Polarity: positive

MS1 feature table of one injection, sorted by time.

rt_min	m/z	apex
10.59	370.247	9.5e3
10.59	330.203	7.2e3
10.59	352.896	6.8e3
10.59	207.123	6.3e3
10.59	190.108	6.2e3
10.59	175.096	4.6e3
10.59	283.175	4.0e3
10.60	723.491	1.8e4
10.60	818.593	1.8e4
10.60	912.523	1.6e4
10.60	860.610	1.6e4
10.60	306.894	8.5e3
10.60	327.200	7.3e3
10.60	213.113	6.9e3
10.60	819.608	6.9e3
10.60	216.122	3.5e3
10.60	218.911	1.8e4
10.60	362.887	1.8e4
10.60	362.236	1.8e4
10.60	870.545	1.7e4
10.60	425.787	1.7e4
10.60	234.883	1.5e4
10.60	779.555	1.4e4
10.60	461.804	1.4e4
10.60	789.621	1.1e4
10.60	403.874	1.0e4
10.60	424.782	1.0e4
10.60	406.287	8.8e3
10.60	702.545	8.4e3
10.60	425.308	8.2e3
10.60	453.785	8.1e3
10.60	763.608	7.8e3
10.60	502.297	7.6e3
10.60	771.613	6.8e3
10.60	346.257	5.6e3
10.60	295.170	5.0e3
10.60	134.070	4.2e3
10.60	717.589	3.7e3
10.60	909.546	3.6e3
10.60	176.091	3.5e3
10.60	849.538	3.5e3
10.61	405.790	1.9e4
10.61	406.782	1.9e4
10.61	167.986	1.7e4
10.61	392.280	1.7e4
10.61	184.073	1.4e4
10.61	490.812	1.4e4
10.61	331.844	1.4e4
10.61	404.788	1.3e4
10.61	398.763	1.3e4
10.61	395.758	1.2e4
10.61	465.760	1.2e4
10.61	408.776	1.1e4
10.61	378.748	1.1e4
10.61	339.222	1.1e4
10.61	456.759	1.1e4
10.61	371.259	1.0e4
10.61	925.513	1.0e4
10.61	604.543	9.8e3
10.61	529.727	8.8e3
10.61	370.749	8.1e3
10.61	154.004	8.0e3
10.61	372.872	7.2e3
10.61	505.740	6.9e3
10.61	312.919	6.7e3
10.61	316.914	6.6e3
10.61	728.566	6.5e3
10.61	132.903	6.3e3
10.61	462.824	6.2e3
10.61	102.955	6.0e3
10.61	468.296	5.6e3
10.61	388.824	5.3e3
10.61	383.761	5.2e3
10.61	438.797	5.1e3
10.61	625.519	4.6e3
10.61	429.852	4.5e3
10.61	490.363	4.3e3
10.61	753.542	4.3e3
10.61	599.500	3.9e3
10.61	343.193	3.9e3
10.61	577.517	2.0e4
10.61	627.534	1.9e4
10.61	242.913	1.8e4
10.61	463.260	1.6e4
10.61	299.888	1.5e4
10.61	347.817	1.2e4
10.61	173.928	1.2e4
10.61	752.555	9.7e3
10.61	407.758	8.9e3
10.61	629.549	8.1e3
10.61	451.263	5.5e3
10.61	575.498	4.6e3
10.61	481.726	4.1e3
10.61	116.969	3.9e3
10.61	462.256	3.7e3
10.62	91.505	1.9e4
10.62	182.962	1.4e4
10.62	99.513	1.4e4
10.62	605.546	9.7e3
10.62	100.510	5.6e3
